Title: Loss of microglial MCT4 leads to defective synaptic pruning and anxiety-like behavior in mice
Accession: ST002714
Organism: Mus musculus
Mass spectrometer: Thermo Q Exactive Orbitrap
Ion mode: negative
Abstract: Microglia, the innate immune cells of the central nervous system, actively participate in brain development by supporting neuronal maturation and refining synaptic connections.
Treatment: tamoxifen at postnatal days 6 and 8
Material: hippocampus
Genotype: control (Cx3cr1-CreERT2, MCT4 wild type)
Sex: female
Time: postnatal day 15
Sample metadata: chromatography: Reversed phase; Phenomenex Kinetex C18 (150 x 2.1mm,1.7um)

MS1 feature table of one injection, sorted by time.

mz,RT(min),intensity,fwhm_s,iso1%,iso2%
128.024,3.03,1.1e4,9,-,-
194.046,3.03,9.8e3,4,-,-
109.998,3.03,9.2e3,7,-,-
208.062,3.03,8.0e3,17,-,-
154.040,3.03,6.3e3,3,-,-
243.099,3.03,5.7e3,5,-,-
237.053,3.03,5.0e3,6,-,-
389.275,3.04,1.5e4,38,-,-
637.559,3.04,8.5e3,2,-,-
239.059,3.04,8.2e3,5,-,-
223.118,3.04,6.9e3,9,-,-
136.990,3.04,5.7e3,7,-,-
161.912,3.04,5.5e3,8,-,-
612.385,3.04,4.9e3,12,-,-
145.027,3.05,5.8e3,4,-,-
187.025,3.05,5.8e3,4,-,-
306.200,3.05,5.5e3,4,-,-
417.322,3.06,1.2e4,3,-,-
276.053,3.06,6.0e3,8,-,-
121.028,3.06,4.6e4,5,-,-
375.318,3.06,8.6e3,18,-,-
239.092,3.06,6.2e3,8,-,-
597.367,3.06,5.9e3,5,-,-
143.106,3.06,5.7e3,5,-,-
234.975,3.06,5.1e3,9,-,-
539.325,3.06,4.8e3,8,-,-
99.044,3.06,4.6e3,7,-,-
299.113,3.06,3.8e3,6,-,-
97.578,3.06,3.7e3,4,-,-
125.899,3.07,1.1e4,10,-,-
112.987,3.07,7.3e3,29,-,-
172.957,3.07,7.2e3,8,-,-
389.350,3.07,5.8e3,5,-,-
331.140,3.07,5.6e3,6,-,-
365.240,3.07,5.5e3,6,-,-
155.070,3.07,4.7e3,9,-,-
515.281,3.07,4.3e3,2,-,-
80.915,3.08,6.6e3,11,-,-
113.034,3.08,6.6e3,8,-,-
105.019,3.08,6.3e3,7,-,-
74.023,3.08,6.0e3,14,-,-
211.036,3.08,5.4e3,4,-,-
580.360,3.09,9.1e3,19,-,-
269.248,3.10,9.2e4,3,19,-
624.556,3.11,7.8e3,6,-,-
313.164,3.11,7.4e3,14,-,-
844.606,3.11,6.8e3,11,-,-
222.120,3.11,6.2e3,9,-,-
82.947,3.11,5.3e3,6,-,-
352.205,3.11,5.2e3,4,-,-
203.093,3.11,4.1e3,5,-,-
97.064,3.11,5.0e3,8,-,-
121.028,3.12,3.5e4,3,-,-
155.022,3.12,9.0e3,9,-,-
214.036,3.12,5.5e3,2,-,-
365.246,3.13,4.0e3,5,-,-
102.008,3.15,5.9e4,8,-,-
600.512,3.15,1.2e4,10,-,-
149.993,3.15,8.3e3,24,-,-
236.069,3.15,7.9e3,3,-,-
73.028,3.15,6.4e3,57,-,-
216.853,3.15,6.0e3,3,-,-
417.322,3.16,7.9e4,2,26,-
393.277,3.16,4.8e4,2,-,-
395.274,3.16,1.7e4,2,-,-
154.027,3.16,1.3e4,4,-,-
197.046,3.16,8.9e3,9,-,-
145.998,3.16,8.3e3,3,-,-
158.022,3.16,7.1e3,4,-,-
237.053,3.16,6.9e3,3,-,-
142.022,3.16,6.7e3,3,-,-
333.280,3.17,1.7e4,2,-,-
98.011,3.18,2.6e4,2,-,-
96.019,3.18,9.5e3,10,-,-
77.013,3.18,8.5e3,6,-,-
203.056,3.18,7.5e3,8,-,-
74.023,3.18,5.7e3,4,-,-
121.028,3.19,5.7e4,7,-,-
587.338,3.19,5.4e4,10,41,47
512.361,3.19,5.1e4,9,-,-
158.911,3.19,4.8e4,48,-,-
297.153,3.19,4.6e4,25,18,-
293.179,3.19,4.1e4,35,-,-
180.033,3.19,4.0e4,16,-,-
366.221,3.19,2.1e4,46,-,-
441.262,3.19,1.9e4,8,-,-
326.187,3.19,1.6e4,27,-,-
125.898,3.19,1.6e4,7,-,-
266.116,3.19,1.3e4,36,-,-
340.203,3.19,1.2e4,32,-,-
369.257,3.19,1.2e4,37,-,-
159.938,3.19,1.1e4,13,-,-
736.492,3.19,1.0e4,9,-,-
362.285,3.19,1.0e4,19,-,-
579.357,3.19,1.0e4,33,-,-
641.570,3.19,9.2e3,29,-,-
134.864,3.19,8.6e3,7,-,-
257.103,3.19,8.6e3,12,-,-
131.060,3.19,7.9e3,21,-,-
125.059,3.19,7.9e3,5,-,-
306.200,3.19,7.8e3,13,-,-
473.384,3.20,5.3e4,29,32,-
702.596,3.20,3.7e4,32,-,-
425.185,3.20,1.4e4,43,-,-
594.374,3.20,1.4e4,12,-,-
236.096,3.20,1.3e4,21,-,-
392.319,3.20,1.0e4,8,-,-
547.421,3.20,9.3e3,19,-,-
618.484,3.20,9.1e3,23,-,-
199.097,3.20,8.0e3,37,-,-
393.312,3.20,7.1e3,24,-,-
122.974,3.20,6.7e3,7,-,-
82.947,3.20,5.8e3,3,-,-
110.974,3.20,5.6e3,5,-,-
267.143,3.20,5.4e3,3,-,-
273.134,3.20,7.2e3,32,-,-
295.264,3.21,1.7e4,3,-,-
213.077,3.21,7.6e3,10,-,-
115.002,3.21,6.3e3,7,-,-
155.035,3.22,1.0e5,2,-,-
145.014,3.22,9.9e4,2,-,-
186.077,3.22,9.7e4,36,-,-
144.019,3.22,7.0e4,2,-,-
182.046,3.22,6.3e4,2,-,-
156.030,3.22,6.0e4,2,-,-
142.015,3.22,5.7e4,2,-,-
168.030,3.22,4.6e4,2,-,-
171.030,3.22,4.1e4,2,-,-
103.016,3.22,4.1e4,8,-,-
158.035,3.22,4.1e4,2,-,-
161.082,3.22,4.0e4,36,-,-
157.014,3.22,3.6e4,2,-,-
140.024,3.22,3.3e4,2,-,-
156.055,3.22,3.3e4,36,-,-
121.039,3.22,3.3e4,37,-,-
198.041,3.22,3.2e4,3,-,-
106.042,3.22,3.0e4,4,-,-
184.025,3.22,3.0e4,2,-,-
167.035,3.22,2.9e4,2,-,-
185.046,3.22,2.8e4,2,-,-
175.025,3.22,2.8e4,2,-,-
160.050,3.22,2.5e4,7,-,-
212.093,3.22,2.5e4,36,-,-
188.093,3.22,2.4e4,36,-,-
148.061,3.22,2.4e4,36,-,-
166.015,3.22,2.2e4,2,-,-
189.077,3.22,2.2e4,37,-,-
162.066,3.22,2.2e4,36,-,-
227.104,3.22,2.2e4,35,-,-
201.088,3.22,1.7e4,36,-,-
216.088,3.22,1.6e4,28,-,-
158.071,3.22,1.6e4,36,-,-
154.027,3.22,1.6e4,7,-,-
187.025,3.22,1.5e4,15,-,-
264.100,3.22,1.4e4,7,-,-
129.044,3.22,1.4e4,6,-,-
154.040,3.22,1.3e4,23,-,-
238.084,3.22,1.2e4,36,-,-
171.041,3.22,1.2e4,24,-,-
235.073,3.22,1.1e4,18,-,-
174.066,3.22,1.0e4,13,-,-
250.084,3.22,9.6e3,18,-,-
148.070,3.22,9.5e3,18,-,-
254.116,3.22,9.2e3,22,-,-
222.078,3.22,8.9e3,11,-,-
189.088,3.22,8.2e3,15,-,-
164.082,3.22,7.9e3,14,-,-
85.028,3.22,7.0e3,7,-,-
203.093,3.22,7.0e3,18,-,-
359.295,3.23,4.4e4,2,-,-
224.093,3.23,1.0e4,36,-,-
240.076,3.23,8.5e3,11,-,-
513.357,3.23,6.5e3,6,-,-
703.596,3.24,1.3e4,13,-,-
229.107,3.24,8.8e3,19,-,-
367.215,3.24,8.2e3,8,-,-
228.100,3.24,7.3e3,14,-,-
617.481,3.25,2.1e4,21,-,-
534.353,3.25,1.4e4,30,-,-
451.324,3.25,1.1e4,24,-,-
485.271,3.25,1.0e4,20,-,-
468.289,3.25,9.5e3,17,-,-
237.098,3.25,8.5e3,20,-,-
213.015,3.25,8.2e3,13,-,-
369.268,3.25,8.1e3,6,-,-
407.264,3.25,7.4e3,8,-,-
794.547,3.25,7.2e3,7,-,-
222.120,3.25,7.1e3,6,-,-
82.039,3.26,5.3e4,12,-,-
135.066,3.26,3.5e4,12,-,-
205.072,3.26,2.6e4,37,-,-
94.039,3.26,2.3e4,12,-,-
237.089,3.26,2.3e4,37,-,-
81.044,3.26,1.5e4,12,-,-
178.061,3.26,1.4e4,10,-,-
135.055,3.26,1.1e4,35,-,-
160.070,3.26,1.1e4,38,-,-
173.065,3.26,9.6e3,26,-,-
149.082,3.26,9.0e3,20,-,-
279.111,3.26,8.3e3,9,-,-
193.072,3.26,8.1e3,11,-,-
108.032,3.26,6.9e3,13,-,-
171.066,3.27,9.9e4,38,-,-
146.071,3.27,4.0e4,36,-,-
174.077,3.27,3.5e4,37,-,-
134.071,3.27,2.9e4,33,-,-
199.073,3.27,2.9e4,36,-,-
108.038,3.27,2.2e4,34,-,-
134.058,3.27,2.0e4,36,-,-
134.054,3.27,1.5e4,33,-,-
93.044,3.27,1.0e4,17,-,-
176.093,3.27,8.9e3,23,-,-
116.971,3.27,8.5e3,23,-,-
80.915,3.27,8.5e3,24,-,-
755.526,3.27,7.5e3,15,-,-
230.104,3.27,7.5e3,6,-,-
122.071,3.27,7.2e3,6,-,-
255.100,3.27,7.0e3,5,-,-
216.853,3.27,6.7e3,4,-,-
192.077,3.27,5.5e3,3,-,-
150.066,3.28,3.8e4,37,-,-
191.093,3.28,9.4e3,35,-,-
227.092,3.28,6.2e3,4,-,-
121.028,3.29,4.3e4,3,-,-
125.899,3.29,1.5e4,11,-,-
129.018,3.29,1.2e4,19,-,-
159.030,3.32,9.9e4,7,-,-
161.046,3.32,8.9e4,29,-,-
143.035,3.32,8.9e4,10,-,-
132.019,3.32,8.8e4,4,-,-
145.014,3.32,8.4e4,10,-,-
155.035,3.32,8.1e4,7,-,-
170.046,3.32,7.7e4,7,-,-
173.045,3.32,6.0e4,41,-,-
156.030,3.32,6.0e4,7,-,-
119.024,3.32,5.9e4,6,-,-
146.035,3.32,5.9e4,12,-,-
142.015,3.32,4.9e4,7,-,-
182.046,3.32,4.8e4,15,-,-
186.041,3.32,4.3e4,7,-,-
130.027,3.32,4.3e4,7,-,-
169.051,3.32,4.0e4,12,-,-
133.998,3.32,3.9e4,6,-,-
138.029,3.32,3.9e4,4,-,-
196.062,3.32,3.8e4,29,-,-
163.025,3.32,3.8e4,10,-,-
168.030,3.32,3.7e4,7,-,-
172.025,3.32,3.7e4,7,-,-
158.035,3.32,3.6e4,7,-,-
171.030,3.32,3.4e4,7,-,-
188.057,3.32,3.4e4,29,-,-
128.011,3.32,3.2e4,4,-,-
211.073,3.32,3.2e4,37,-,-
198.041,3.32,3.0e4,7,-,-
167.035,3.32,2.9e4,4,-,-
157.014,3.32,2.8e4,6,-,-
144.043,3.32,2.8e4,10,-,-
131.011,3.32,2.6e4,7,-,-
132.030,3.32,2.6e4,7,-,-
200.057,3.32,2.6e4,14,-,-
183.030,3.32,2.4e4,2,-,-
175.025,3.32,2.3e4,12,-,-
131.043,3.32,2.2e4,36,-,-
135.019,3.32,2.2e4,7,-,-
209.057,3.32,2.2e4,11,-,-
185.046,3.32,2.2e4,8,-,-
223.073,3.32,2.2e4,17,-,-
129.032,3.32,2.0e4,7,-,-
169.014,3.32,2.0e4,6,-,-
161.009,3.32,2.0e4,7,-,-
212.057,3.32,1.9e4,8,-,-
195.041,3.32,1.9e4,7,-,-
158.010,3.32,1.9e4,6,-,-
177.041,3.32,1.9e4,7,-,-
181.051,3.32,1.8e4,9,-,-
183.041,3.32,1.7e4,17,-,-
160.014,3.32,1.7e4,13,-,-
162.030,3.32,1.7e4,10,-,-
169.038,3.32,1.7e4,2,-,-
185.057,3.32,1.7e4,10,-,-
132.006,3.32,1.6e4,6,-,-
105.032,3.32,1.6e4,11,-,-
154.027,3.32,1.5e4,9,-,-
225.052,3.32,1.3e4,37,-,-
210.041,3.32,1.2e4,13,-,-
197.046,3.32,1.2e4,9,-,-
152.045,3.32,1.1e4,15,-,-
160.038,3.32,1.1e4,15,-,-
158.022,3.32,1.1e4,5,-,-
179.056,3.32,1.0e4,34,-,-
176.020,3.32,9.9e3,7,-,-
151.061,3.32,9.7e3,35,-,-
204.052,3.32,9.7e3,14,-,-
241.084,3.32,9.4e3,36,-,-
237.053,3.32,9.2e3,16,-,-
167.020,3.32,8.9e3,23,-,-
100.014,3.32,8.8e3,6,-,-
239.068,3.32,8.1e3,8,-,-
226.073,3.32,7.8e3,14,-,-
224.068,3.32,7.5e3,11,-,-
107.024,3.32,9.4e4,10,-,-
94.003,3.32,9.4e4,4,-,-
100.998,3.32,9.1e4,7,-,-
80.000,3.32,8.8e4,4,-,-
97.003,3.32,8.7e4,4,-,-
102.008,3.32,8.3e4,4,-,-
66.008,3.32,7.9e4,4,-,-
95.024,3.32,7.8e4,7,-,-
136.050,3.32,7.4e4,37,-,-
163.061,3.32,7.4e4,36,-,-
89.013,3.32,7.2e4,4,-,-
148.050,3.32,6.8e4,36,-,-
103.016,3.32,6.6e4,4,-,-
105.044,3.32,6.5e4,37,10,-
110.034,3.32,6.3e4,12,-,-
184.062,3.32,6.2e4,36,-,-
149.046,3.32,5.9e4,29,-,-
68.013,3.32,5.6e4,12,-,-
123.030,3.32,5.5e4,7,-,-
119.035,3.32,5.3e4,15,-,-
136.014,3.32,4.3e4,10,-,-
121.998,3.32,4.3e4,4,-,-
97.039,3.32,3.9e4,12,-,-
123.019,3.32,3.9e4,10,-,-
160.062,3.32,3.8e4,37,-,-
111.018,3.32,3.6e4,5,-,-
96.008,3.32,3.5e4,4,-,-
80.024,3.32,3.5e4,11,-,-
121.014,3.32,3.4e4,6,-,-
108.055,3.32,3.3e4,12,-,-
150.030,3.32,3.0e4,10,-,-
210.078,3.32,2.8e4,29,-,-
121.003,3.32,2.6e4,4,-,-
67.029,3.32,2.6e4,7,-,-
148.014,3.32,2.5e4,7,-,-
252.100,3.32,2.5e4,36,-,-
98.034,3.32,2.4e4,10,-,-
144.030,3.32,2.4e4,7,-,-
137.045,3.32,2.4e4,37,-,-
82.016,3.32,2.2e4,5,-,-
104.011,3.32,2.2e4,4,-,-
128.024,3.32,1.9e4,5,-,-
162.041,3.32,1.9e4,10,-,-
114.008,3.32,1.9e4,4,-,-
164.045,3.32,1.8e4,33,-,-
239.104,3.32,1.8e4,29,-,-
149.009,3.32,1.8e4,6,-,-
119.060,3.32,1.6e4,36,-,-
148.025,3.32,1.6e4,11,-,-
214.073,3.32,1.6e4,24,-,-
119.047,3.32,1.5e4,17,-,-
96.019,3.32,1.5e4,7,-,-
226.084,3.32,1.3e4,36,-,-
202.036,3.32,1.3e4,32,-,-
126.029,3.32,1.3e4,3,-,-
139.025,3.32,1.2e4,9,-,-
215.068,3.32,1.2e4,38,-,-
191.056,3.32,1.1e4,29,-,-
105.019,3.32,1.1e4,9,-,-
100.002,3.32,1.1e4,9,-,-
123.006,3.32,1.0e4,5,-,-
84.019,3.32,1.0e4,29,-,-
170.010,3.32,1.0e4,6,-,-
156.019,3.32,9.3e3,7,-,-
222.053,3.32,9.1e3,10,-,-
201.041,3.32,8.9e3,17,-,-
138.066,3.33,4.0e4,38,-,-
172.070,3.33,9.8e3,36,-,-
427.321,3.34,1.2e4,4,-,-
183.067,3.35,2.6e4,37,-,-
123.038,3.35,1.5e4,28,-,-
240.077,3.35,7.1e3,2,-,-
215.104,3.36,8.7e3,37,-,-
211.037,3.37,9.5e3,8,-,-
229.047,3.38,5.9e3,5,-,-
227.092,3.38,5.6e3,6,-,-
102.008,3.39,8.1e4,2,-,-
103.016,3.39,7.3e4,2,-,-
107.011,3.39,6.4e4,2,-,-
65.997,3.39,6.0e4,2,-,-
109.003,3.39,4.2e4,2,-,-
106.003,3.39,3.7e4,2,-,-
93.019,3.39,3.0e4,2,-,-
79.016,3.39,2.5e4,2,-,-
151.025,3.39,2.0e4,7,-,-
106.016,3.39,1.9e4,2,-,-
109.998,3.39,1.6e4,2,-,-
107.995,3.39,1.6e4,2,-,-
117.027,3.39,1.4e4,8,-,-
155.022,3.39,1.3e4,9,-,-
145.027,3.39,1.3e4,10,-,-
77.013,3.39,1.2e4,10,-,-
133.027,3.39,1.2e4,10,-,-
172.038,3.39,9.9e3,7,-,-
187.036,3.39,8.2e3,8,-,-
149.993,3.39,7.9e3,7,-,-
223.037,3.39,6.8e3,10,-,-
116.933,3.40,1.7e4,2,-,-
794.546,3.40,9.6e3,18,-,-
618.485,3.40,9.0e3,3,-,-
